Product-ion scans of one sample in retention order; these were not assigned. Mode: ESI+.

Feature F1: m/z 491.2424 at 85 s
major (over 20%):
110.0742	156.0938	197.1042	206.1277	212.1124	214.1256	226.1180	249.1307	252.1046	266.1235	269.1352	276.1483	289.1519	297.1625	335.1441	345.1277	345.6875	352.1754	355.1973	368.2063	380.1668	382.1795	439.2375	463.2037	468.2651	469.2684	479.2380
minor (up to 20%):
416.7177

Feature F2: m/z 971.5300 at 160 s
major (over 20%):
817.4344	971.5308
minor (up to 20%):
144.0679	164.0586	204.0859	245.1272	252.1328	253.1471	321.2011	375.1696	470.0770	500.2603	506.2942	507.9909	511.2490	561.2850	600.3107	614.2724	697.0813	728.3951	729.4063	729.4439	818.4405	818.4775	819.4592	882.9628	913.4420	938.6983

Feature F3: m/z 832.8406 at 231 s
major (over 20%):
229.1547	230.1548
minor (up to 20%):
101.0722	133.0876	168.0676	189.1258	226.1114	237.1262	246.0867	275.0985	328.2207	337.1598	340.1816	455.1593	457.1888	472.2042	540.1321	541.2422	591.2466	615.3073	639.1837	639.2012	695.3397	711.2607	779.4135	787.9902	814.2375	832.8408

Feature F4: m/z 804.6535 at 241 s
major (over 20%):
136.0769	183.1527	229.1555	392.7088	437.2555	504.2500	522.7208	544.2682	616.1512	621.3698	697.8218	784.4337
minor (up to 20%):
169.1027	200.1294	211.1464	230.1519	299.1581	323.6876	333.1533	350.1665	351.1399	403.6969	439.2498	707.1530	708.3482	733.9180	779.6812	801.4235

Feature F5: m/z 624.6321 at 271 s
major (over 20%):
157.0959	187.1434	215.1407	302.1716	622.0284
minor (up to 20%):
86.0994	100.0476	102.0780	112.0767	120.0772	132.1033	143.1239	171.0808	171.1121	185.0919	185.7832	187.1735	201.1176	227.1768	229.1827	230.1102	233.1633	243.1297	244.1351	252.1262	339.1669	369.2161	482.2855

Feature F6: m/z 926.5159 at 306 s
major (over 20%):
922.0092	923.0206
minor (up to 20%):
120.0860	182.0847	198.1545	263.9088	283.1024	301.0695	310.1640	334.1808	375.8016	521.7941	529.8764	538.2421	579.7795	581.3362	680.6052	694.9786	706.2601	721.8491	746.9655	772.1450	783.5440	843.7427	865.5356	887.2748	906.8515	924.0128

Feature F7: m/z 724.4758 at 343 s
major (over 20%):
437.1902	438.1942
minor (up to 20%):
84.0477	118.0923	129.1091	169.0200	184.0748	185.0788	196.1476	253.0935	264.1090	271.2938	274.2487	287.1472	298.1721	312.2717	324.9208	337.2841	386.7203	411.1080	419.2495	436.2413	439.1984	448.9086	477.2983	514.7252	578.9948	580.9001

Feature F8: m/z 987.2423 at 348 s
major (over 20%):
215.1386	216.1426
minor (up to 20%):
86.0976	135.0095	168.0523	213.1182	217.1460	234.1146	244.0920	252.7583	258.2939	288.2835	362.1319	403.8728	453.1896	550.9345	558.2564	617.2670	671.3947	753.3740	785.3870	798.9775	824.5950	829.5287	883.1582	883.9323	965.9423	985.0406

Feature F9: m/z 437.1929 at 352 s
major (over 20%):
437.1925
minor (up to 20%):
80.9458	119.0816	120.0882	142.9487	153.0907	169.0540	184.0724	221.0436	225.0098	235.9920	248.9674	269.8909	279.1858	293.2870	303.1175	312.2787	326.1797	337.0943	339.2219	342.3044	356.9902	357.9298	378.9682	379.1888	407.1834	410.9064	412.0960

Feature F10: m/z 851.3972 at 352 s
major (over 20%):
437.1933	438.1981
minor (up to 20%):
120.0794	127.0909	129.0978	130.0414	135.0118	169.1286	181.0614	187.1056	189.0521	217.2327	245.0838	251.1364	312.1487	339.2182	372.2184	437.0513	474.8043	486.7122	494.2406	518.9236	581.2930	669.4182	672.7604	680.8904	807.9960	809.1013

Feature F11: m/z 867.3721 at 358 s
major (over 20%):
437.1926	453.1682	454.1742
minor (up to 20%):
132.9845	135.0049	203.0875	234.1024	307.0593	321.1332	342.7863	364.7164	371.1874	389.2144	391.2211	428.7542	436.3076	438.1856	439.2054	452.1448	452.9568	454.0787	455.1636	455.1767	466.6697	470.7152	625.4929	629.2571	788.3366

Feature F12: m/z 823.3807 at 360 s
major (over 20%):
437.1875
minor (up to 20%):
120.0751	121.0792	149.1296	199.2137	201.1290	211.0396	217.1360	254.1192	254.8263	270.1098	271.9622	289.1313	290.1463	345.9478	401.9614	437.2451	438.1975	440.9917	442.0694	458.2056	518.2762	537.8501	538.3066	678.1853	719.2361	804.5106	805.0202

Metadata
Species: Homo sapiens
MS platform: maXis
Study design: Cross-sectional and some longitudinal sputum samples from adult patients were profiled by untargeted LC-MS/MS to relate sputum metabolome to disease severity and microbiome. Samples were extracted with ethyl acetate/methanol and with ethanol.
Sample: material: sputum; method: C18 reversed-phase, positive ESI, maXis qTOF
Dataset: Cross Sectional CF Sputum Samples
MassIVE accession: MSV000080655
